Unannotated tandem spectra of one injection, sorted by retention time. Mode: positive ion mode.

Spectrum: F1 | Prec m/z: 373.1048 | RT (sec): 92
Product m/z, Relative intensity
335.091, 4
333.040, 40
331.105, 27
315.028, 12
313.094, 22
295.079, 8
289.090, 5
252.954, 7
240.116, 6
234.936, 6
229.134, 4
226.994, 4
216.929, 9
215.115, 7
212.989, 11
208.979, 11
194.975, 45
178.958, 5
176.962, 35
157.960, 3
155.051, 12
152.978, 6
137.046, 4
136.044, 28
134.965, 18
130.069, 6
129.069, 37
127.052, 6
120.047, 7
116.951, 51
112.051, 4
110.034, 5
98.937, 100
86.055, 9
84.040, 20
70.021, 8
$$$$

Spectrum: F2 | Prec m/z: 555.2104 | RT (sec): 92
Product m/z, Relative intensity
378.098, 5
377.091, 35
360.080, 4
359.081, 23
337.087, 3
336.083, 16
335.079, 100
332.104, 6
331.105, 8
318.071, 7
317.066, 31
313.091, 7
301.136, 3
300.060, 3
299.055, 24
296.084, 5
295.148, 6
280.079, 5
261.105, 8
247.092, 7
244.107, 5
155.053, 6
136.044, 22
129.070, 7
127.055, 5
98.938, 3
$$$$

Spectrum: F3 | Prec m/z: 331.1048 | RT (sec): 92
Product m/z, Relative intensity
329.181, 6
329.061, 6
254.986, 8
233.126, 5
212.988, 34
210.950, 19
197.104, 32
195.974, 5
195.064, 9
194.976, 87
192.938, 15
188.047, 10
187.119, 13
179.089, 5
176.962, 70
175.090, 6
171.085, 9
169.106, 10
153.073, 5
152.978, 6
148.942, 5
142.092, 5
141.109, 4
136.043, 7
134.963, 18
130.969, 6
129.069, 9
120.046, 13
116.951, 40
115.971, 5
115.052, 4
110.034, 5
98.937, 100
84.040, 7
74.018, 5
70.021, 10
$$$$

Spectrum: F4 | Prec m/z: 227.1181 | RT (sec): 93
Product m/z, Relative intensity
227.118, 35
199.120, 22
181.108, 5
181.072, 4
171.047, 8
170.041, 100
169.034, 6
168.050, 3
158.067, 5
158.004, 4
154.093, 5
153.108, 21
153.037, 3
143.047, 8
136.080, 30
128.074, 4
126.010, 4
125.036, 6
124.077, 4
114.055, 11
114.020, 35
98.010, 4
91.014, 4
86.055, 28
86.019, 44
80.007, 5
70.021, 3
68.006, 13
$$$$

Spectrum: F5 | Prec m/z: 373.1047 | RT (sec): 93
Product m/z, Relative intensity
333.040, 36
332.104, 4
331.103, 20
315.030, 10
313.094, 22
295.082, 8
289.092, 12
272.145, 3
252.951, 8
247.089, 4
240.112, 5
234.940, 4
226.988, 3
216.928, 5
215.113, 7
212.987, 17
208.977, 8
197.103, 6
194.975, 45
188.045, 3
176.962, 39
175.091, 6
169.106, 3
155.050, 6
152.977, 10
147.015, 4
136.043, 23
134.965, 23
129.069, 34
127.053, 8
120.047, 14
116.950, 38
110.034, 5
98.938, 100
84.040, 17
70.021, 13
$$$$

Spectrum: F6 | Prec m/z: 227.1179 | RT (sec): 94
Product m/z, Relative intensity
227.118, 36
210.089, 4
199.119, 37
181.107, 4
181.073, 4
171.120, 3
171.045, 7
170.041, 100
169.033, 7
158.069, 4
154.094, 10
153.110, 25
153.035, 5
143.048, 9
137.080, 4
136.080, 39
130.030, 4
126.008, 6
125.036, 8
124.076, 3
114.056, 12
114.020, 37
113.035, 3
98.009, 3
87.022, 4
86.056, 51
86.019, 52
84.039, 5
80.007, 6
70.021, 7
68.005, 14
$$$$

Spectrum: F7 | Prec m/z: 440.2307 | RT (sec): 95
Product m/z, Relative intensity
425.205, 16
416.223, 13
361.117, 9
359.081, 13
336.082, 12
335.079, 33
317.068, 9
303.165, 8
299.054, 15
284.108, 8
278.131, 11
268.154, 7
261.104, 8
255.127, 19
245.110, 11
227.118, 13
211.121, 14
209.081, 7
197.103, 27
194.975, 7
183.124, 18
181.071, 7
175.093, 13
171.084, 8
171.049, 26
158.064, 8
155.052, 100
143.050, 19
136.043, 11
129.070, 18
128.058, 8
127.053, 82
116.035, 10
112.052, 11
86.019, 20
70.021, 25
$$$$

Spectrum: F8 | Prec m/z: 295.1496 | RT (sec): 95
Product m/z, Relative intensity
289.089, 3
247.088, 5
231.093, 8
194.976, 10
176.962, 10
175.062, 4
137.048, 5
136.043, 100
134.964, 4
120.046, 5
119.013, 20
116.951, 14
107.013, 5
98.937, 38
91.014, 20
$$$$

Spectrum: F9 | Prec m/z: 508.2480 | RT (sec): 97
Product m/z, Relative intensity
508.247, 38
490.236, 5
437.206, 3
420.200, 5
419.196, 21
392.202, 8
391.200, 32
345.212, 3
335.082, 4
329.068, 18
311.055, 7
283.090, 13
267.060, 7
261.106, 5
254.132, 3
249.103, 3
249.079, 4
228.096, 9
227.093, 59
223.132, 4
209.081, 14
181.080, 5
177.075, 4
169.033, 3
166.034, 5
156.049, 6
138.033, 4
136.043, 8
120.045, 3
116.951, 4
111.038, 5
110.035, 100
86.056, 11
$$$$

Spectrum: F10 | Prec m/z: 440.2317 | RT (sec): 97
Product m/z, Relative intensity
425.205, 18
416.221, 6
399.184, 6
343.103, 6
336.081, 11
335.079, 22
325.176, 11
317.066, 8
284.109, 6
272.150, 8
255.126, 14
250.134, 7
240.153, 7
227.118, 24
212.120, 13
211.121, 26
198.107, 6
197.104, 18
194.976, 7
183.124, 21
175.091, 14
171.085, 6
171.049, 31
158.065, 6
157.081, 5
156.056, 8
155.052, 100
143.052, 23
136.044, 8
129.068, 9
127.053, 72
116.035, 6
110.034, 7
86.057, 7
86.019, 8
70.021, 13
$$$$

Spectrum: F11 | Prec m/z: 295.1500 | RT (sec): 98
Product m/z, Relative intensity
247.085, 4
231.093, 9
203.093, 4
194.975, 9
176.964, 6
175.059, 3
152.975, 4
147.013, 4
146.030, 4
137.046, 4
136.044, 100
134.964, 6
127.055, 3
120.046, 5
119.015, 28
118.031, 3
116.951, 15
107.012, 9
98.937, 32
91.014, 25
86.056, 4
70.021, 4
$$$$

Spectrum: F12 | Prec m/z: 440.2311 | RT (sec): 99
Product m/z, Relative intensity
425.212, 13
416.217, 11
411.716, 5
399.198, 6
361.120, 9
325.174, 6
312.157, 8
284.106, 6
278.132, 7
272.148, 7
268.150, 8
255.129, 12
250.138, 6
228.122, 7
227.119, 23
212.121, 9
211.121, 30
197.105, 14
195.065, 6
194.975, 8
183.122, 9
175.093, 10
171.049, 17
158.062, 7
156.056, 9
155.052, 100
143.050, 24
136.043, 9
129.069, 13
127.053, 80
116.036, 6
112.050, 9
110.036, 5
86.056, 9
86.019, 17
70.021, 17
$$$$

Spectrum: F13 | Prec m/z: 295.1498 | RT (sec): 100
Product m/z, Relative intensity
247.087, 13
236.965, 3
231.089, 11
219.091, 4
212.986, 6
203.095, 3
202.064, 7
194.976, 12
176.962, 12
175.060, 5
152.977, 3
141.034, 3
137.047, 12
136.044, 100
134.965, 7
132.926, 3
120.047, 4
119.015, 23
116.951, 15
110.035, 4
107.014, 7
98.938, 33
91.014, 21
86.055, 3
84.040, 3
$$$$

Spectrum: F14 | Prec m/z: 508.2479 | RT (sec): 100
Product m/z, Relative intensity
508.247, 33
490.236, 4
437.206, 6
420.198, 5
419.196, 19
392.202, 6
391.200, 32
373.185, 4
331.098, 3
319.102, 4
283.089, 14
267.060, 5
251.131, 3
234.100, 3
228.093, 4
227.093, 50
223.134, 5
209.080, 10
181.078, 3
156.049, 7
155.053, 5
136.044, 6
129.069, 7
120.046, 7
111.037, 6
110.035, 100
86.056, 9
$$$$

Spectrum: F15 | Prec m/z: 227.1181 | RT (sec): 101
Product m/z, Relative intensity
227.118, 100
225.102, 3
210.090, 5
200.123, 5
199.120, 41
182.091, 7
181.108, 6
181.071, 11
171.122, 3
171.047, 8
170.041, 89
169.034, 10
154.094, 12
153.109, 26
153.072, 10
143.050, 14
141.035, 6
137.083, 4
136.080, 59
128.073, 4
126.021, 6
125.037, 26
124.079, 6
114.056, 38
114.019, 56
98.020, 3
98.010, 3
94.026, 6
87.024, 4
86.056, 32
86.019, 100
84.003, 6
80.008, 6
72.001, 12
70.021, 5
68.005, 26
$$$$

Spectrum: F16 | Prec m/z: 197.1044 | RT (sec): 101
Product m/z, Relative intensity
197.104, 9
195.063, 20
169.107, 10
154.044, 36
153.036, 8
150.939, 7
141.107, 6
139.038, 14
138.034, 100
132.926, 6
124.078, 13
123.009, 15
120.045, 3
116.950, 4
110.035, 26
98.937, 11
98.021, 12
83.019, 8
72.894, 4
72.037, 4
70.021, 16
$$$$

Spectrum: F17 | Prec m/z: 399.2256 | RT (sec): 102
Product m/z, Relative intensity
399.226, 50
361.115, 4
359.079, 6
343.106, 4
319.104, 10
287.139, 8
286.135, 100
271.159, 11
269.111, 8
268.125, 9
251.096, 7
240.127, 9
229.135, 6
227.117, 11
227.082, 9
226.100, 4
223.096, 6
209.070, 29
206.069, 4
194.975, 8
181.070, 17
176.962, 5
159.064, 6
158.066, 4
140.047, 4
132.069, 7
129.068, 6
129.033, 7
116.951, 9
115.051, 7
112.052, 11
110.035, 10
98.937, 15
86.056, 12
84.003, 6
70.021, 11
$$$$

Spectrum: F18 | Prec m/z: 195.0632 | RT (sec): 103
Product m/z, Relative intensity
195.063, 25
154.044, 4
139.037, 8
138.034, 100
123.009, 15
110.035, 25
109.004, 4
83.019, 8
$$$$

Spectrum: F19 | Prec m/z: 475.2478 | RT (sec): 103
Product m/z, Relative intensity
368.678, 6
368.174, 11
360.675, 4
319.105, 14
301.094, 10
294.108, 4
283.079, 8
273.112, 17
268.118, 6
267.113, 28
265.067, 7
264.106, 5
251.956, 4
251.064, 24
250.106, 17
249.102, 100
249.072, 6
229.133, 17
228.121, 8
227.117, 45
214.030, 4
210.950, 4
197.078, 4
192.938, 6
181.071, 5
168.038, 6
157.067, 4
151.032, 10
150.026, 7
136.043, 7
129.069, 7
116.036, 6
110.036, 8
86.056, 5
84.038, 4
70.022, 6
$$$$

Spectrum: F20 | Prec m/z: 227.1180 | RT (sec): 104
Product m/z, Relative intensity
227.118, 96
210.090, 7
199.121, 32
183.124, 4
182.093, 5
181.107, 5
181.071, 5
171.045, 6
170.041, 60
169.033, 7
154.093, 11
153.109, 19
153.074, 3
153.036, 4
143.051, 14
141.034, 4
137.083, 4
136.080, 56
128.074, 4
126.021, 9
125.037, 14
124.078, 6
114.056, 44
114.019, 44
96.006, 4
94.025, 4
86.056, 17
86.019, 100
84.004, 3
80.008, 6
72.001, 13
70.020, 3
68.005, 22
$$$$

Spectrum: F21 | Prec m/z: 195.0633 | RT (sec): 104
Product m/z, Relative intensity
195.063, 27
139.037, 7
138.035, 100
123.009, 16
110.035, 28
109.003, 5
83.019, 7
$$$$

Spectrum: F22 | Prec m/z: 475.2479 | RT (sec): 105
Product m/z, Relative intensity
368.677, 4
368.173, 9
337.115, 4
319.104, 14
301.093, 8
283.082, 6
273.110, 12
267.113, 24
265.074, 4
264.102, 6
263.120, 4
255.102, 4
251.063, 22
250.105, 12
249.101, 100
229.133, 12
228.122, 4
227.118, 40
210.950, 5
199.119, 7
195.062, 6
185.068, 4
183.124, 5
181.107, 5
169.079, 4
158.069, 3
151.032, 5
150.023, 7
129.069, 8
116.035, 4
86.055, 6
86.019, 6
70.021, 4
$$$$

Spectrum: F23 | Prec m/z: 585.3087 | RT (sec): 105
Product m/z, Relative intensity
527.237, 8
509.223, 8
378.184, 3
377.682, 8
377.178, 15
369.172, 9
368.675, 44
368.173, 100
362.676, 5
362.175, 15
360.146, 5
359.669, 5
359.169, 5
319.103, 7
301.092, 4
273.111, 25
265.084, 8
264.104, 9
228.121, 7
227.118, 39
217.096, 13
176.964, 4
129.068, 3
$$$$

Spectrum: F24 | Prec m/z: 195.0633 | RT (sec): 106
Product m/z, Relative intensity
195.063, 25
139.038, 8
138.034, 100
123.009, 19
110.035, 29
109.003, 5
83.019, 8
$$$$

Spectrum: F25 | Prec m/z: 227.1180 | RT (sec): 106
Product m/z, Relative intensity
227.118, 100
225.102, 5
210.088, 6
200.123, 3
199.120, 37
183.125, 3
182.091, 7
181.107, 6
181.071, 7
171.045, 3
170.041, 57
169.034, 5
154.093, 10
153.109, 20
143.051, 15
141.034, 3
137.081, 4
136.080, 57
128.072, 4
126.021, 6
125.037, 17
124.078, 6
115.023, 4
114.056, 43
114.019, 48
94.025, 4
87.023, 3
86.056, 16
86.019, 100
84.004, 3
80.008, 9
72.001, 13
68.005, 24
$$$$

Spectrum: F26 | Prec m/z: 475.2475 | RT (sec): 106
Product m/z, Relative intensity
368.174, 7
319.105, 20
301.092, 7
294.111, 4
283.084, 4
273.111, 15
268.116, 4
267.113, 22
264.106, 7
251.956, 4
251.063, 31
250.106, 12
249.102, 100
248.077, 3
229.133, 8
228.120, 4
227.118, 31
210.947, 3
197.078, 3
195.062, 7
183.125, 5
169.080, 4
157.072, 5
155.051, 5
150.025, 6
136.044, 4
129.069, 6
127.053, 4
120.048, 3
116.951, 3
116.035, 5
112.052, 4
110.035, 7
86.055, 12
70.021, 6
$$$$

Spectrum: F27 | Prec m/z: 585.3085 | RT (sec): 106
Product m/z, Relative intensity
558.019, 3
527.233, 6
510.230, 3
509.221, 4
472.239, 4
377.682, 8
377.180, 14
369.174, 14
368.674, 34
368.173, 100
362.675, 4
362.178, 10
360.652, 3
360.175, 4
360.149, 3
359.170, 9
359.077, 4
319.104, 4
301.091, 6
273.111, 19
265.085, 8
264.106, 9
228.121, 5
227.119, 35
217.096, 11
194.975, 5
176.962, 4
129.069, 4
$$$$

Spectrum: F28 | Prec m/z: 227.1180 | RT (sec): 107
Product m/z, Relative intensity
227.118, 100
225.102, 4
210.090, 8
199.120, 33
183.123, 3
182.091, 6
181.107, 6
181.071, 6
171.123, 3
171.044, 6
170.041, 50
169.033, 4
154.093, 13
153.109, 15
153.073, 5
143.050, 12
141.035, 5
137.083, 5
136.080, 51
128.074, 3
126.020, 6
125.037, 16
124.079, 6
114.056, 47
114.019, 40
94.026, 6
87.023, 3
86.056, 16
86.019, 92
84.003, 3
80.008, 6
72.000, 15
70.021, 4
68.005, 24
$$$$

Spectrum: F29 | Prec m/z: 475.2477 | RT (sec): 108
Product m/z, Relative intensity
319.105, 10
301.092, 5
283.079, 4
278.081, 6
273.112, 4
268.117, 5
267.115, 19
251.065, 24
250.105, 13
249.102, 100
229.135, 5
228.121, 4
227.119, 26
210.949, 5
199.120, 3
197.080, 4
195.065, 4
183.018, 4
157.074, 5
155.053, 4
136.043, 7
129.068, 6
116.037, 4
110.035, 3
98.937, 4
86.056, 6
$$$$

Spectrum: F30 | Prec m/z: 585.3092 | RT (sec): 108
Product m/z, Relative intensity
558.014, 4
527.232, 7
509.227, 7
491.214, 3
379.680, 3
377.682, 6
377.178, 16
370.170, 3
369.175, 9
368.675, 34
368.173, 100
362.679, 5
362.176, 15
361.118, 4
360.157, 3
359.670, 4
359.167, 9
319.105, 7
301.092, 4
283.081, 4
273.111, 20
265.084, 9
264.105, 6
228.121, 7
227.118, 40
217.097, 16
212.988, 3
194.977, 7
176.963, 6
$$$$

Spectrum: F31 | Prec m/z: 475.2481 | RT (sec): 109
Product m/z, Relative intensity
368.178, 3
329.180, 4
319.105, 10
301.092, 8
283.082, 6
273.112, 6
268.118, 3
267.114, 17
251.961, 3
251.063, 25
250.106, 10
249.102, 100
227.118, 22
195.063, 6
169.081, 4
155.052, 4
129.070, 4
$$$$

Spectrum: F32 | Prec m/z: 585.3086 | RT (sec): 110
Product m/z, Relative intensity
558.013, 4
527.238, 7
510.228, 4
509.224, 20
472.239, 4
379.679, 3
377.681, 5
377.178, 17
369.669, 3
369.175, 12
368.675, 45
368.173, 100
362.681, 6
362.175, 16
361.116, 8
360.154, 4
359.670, 5
359.167, 14
359.085, 4
319.104, 9
303.057, 4
301.094, 12
274.112, 3
273.111, 20
265.085, 9
264.105, 14
228.121, 9
227.118, 63
217.096, 10
212.988, 7
194.976, 11
176.962, 15
$$$$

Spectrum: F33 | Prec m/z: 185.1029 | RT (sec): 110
Product m/z, Relative intensity
183.065, 13
152.975, 5
152.901, 7
144.007, 5
141.990, 6
140.984, 5
140.075, 9
138.989, 6
138.000, 5
132.964, 7
132.045, 6
128.024, 30
120.974, 7
115.019, 10
112.999, 46
112.076, 45
111.019, 6
110.033, 9
109.041, 7
102.961, 5
98.056, 7
96.046, 5
95.047, 5
86.055, 100
84.999, 7
84.038, 8
78.979, 7
72.002, 8
70.020, 7
69.025, 11
$$$$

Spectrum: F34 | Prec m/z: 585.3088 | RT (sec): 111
Product m/z, Relative intensity
558.020, 3
527.234, 6
510.227, 6
509.225, 18
491.215, 4
472.237, 3
414.192, 6
403.108, 3
400.084, 5
377.680, 8
377.182, 9
369.171, 12
368.675, 45
368.173, 100
362.680, 5
362.176, 12
361.115, 9
360.148, 4
359.169, 13
359.082, 3
343.107, 7
319.103, 13
301.091, 12
283.080, 5
273.112, 22
265.084, 11
264.106, 12
256.082, 4
228.121, 9
227.119, 63
217.095, 13
212.988, 5
194.975, 22
176.964, 15
129.069, 5
98.936, 4
$$$$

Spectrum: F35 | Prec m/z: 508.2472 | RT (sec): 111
Product m/z, Relative intensity
508.248, 36
490.237, 3
437.207, 5
420.201, 4
419.195, 18
392.204, 6
391.200, 30
373.186, 4
361.117, 17
343.107, 13
319.106, 14
301.093, 9
283.090, 5
267.061, 4
241.059, 4
228.098, 6
227.093, 53
209.080, 12
195.064, 4
181.081, 4
166.034, 4
156.047, 8
134.966, 4
116.951, 3
111.038, 6
110.035, 100
98.937, 10
86.056, 9
$$$$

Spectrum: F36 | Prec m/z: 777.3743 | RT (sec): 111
Product m/z, Relative intensity
569.247, 8
551.237, 7
363.124, 4
362.120, 16
361.117, 100
345.069, 6
344.136, 5
344.109, 9
343.106, 67
326.097, 4
325.094, 16
$$$$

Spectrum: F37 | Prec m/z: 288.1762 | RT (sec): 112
Product m/z, Relative intensity
283.081, 4
227.119, 11
211.123, 4
199.118, 4
195.064, 3
175.081, 12
171.085, 4
157.070, 3
143.087, 10
129.069, 27
118.052, 20
87.059, 4
86.056, 100
86.019, 5
72.037, 12
69.026, 7
$$$$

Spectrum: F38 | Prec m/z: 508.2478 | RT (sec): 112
Product m/z, Relative intensity
508.247, 36
437.207, 4
419.195, 25
393.206, 3
392.203, 5
391.202, 23
373.189, 4
361.118, 24
344.115, 4
343.106, 20
325.094, 7
319.104, 21
301.093, 11
299.078, 3
294.112, 3
283.088, 7
267.060, 5
254.131, 4
251.131, 3
234.103, 3
228.096, 4
227.094, 51
209.083, 11
195.064, 6
166.033, 4
156.049, 5
141.071, 4
136.044, 4
129.070, 5
120.046, 5
116.951, 6
111.039, 7
110.035, 100
98.937, 14
86.056, 9
$$$$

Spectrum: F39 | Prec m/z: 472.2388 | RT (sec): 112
Product m/z, Relative intensity
368.173, 6
319.105, 4
301.092, 5
267.114, 12
250.107, 8
249.102, 100
245.110, 4
244.111, 3
243.113, 8
228.121, 5
227.117, 30
225.103, 8
197.105, 10
195.063, 5
129.069, 4
86.056, 3
$$$$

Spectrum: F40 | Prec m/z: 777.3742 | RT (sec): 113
Product m/z, Relative intensity
569.248, 8
551.238, 9
362.120, 17
361.118, 100
345.104, 4
345.068, 6
344.111, 17
343.107, 93
325.094, 23
319.104, 5
227.119, 6
98.937, 3
$$$$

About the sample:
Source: Paenibacillus
MS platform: impact HD
Sample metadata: material: bacterial culture extract; time: 96 h; treatment: coffee extract; medium: BHI
Title: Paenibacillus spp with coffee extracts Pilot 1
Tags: Paenibacillus, Coffee
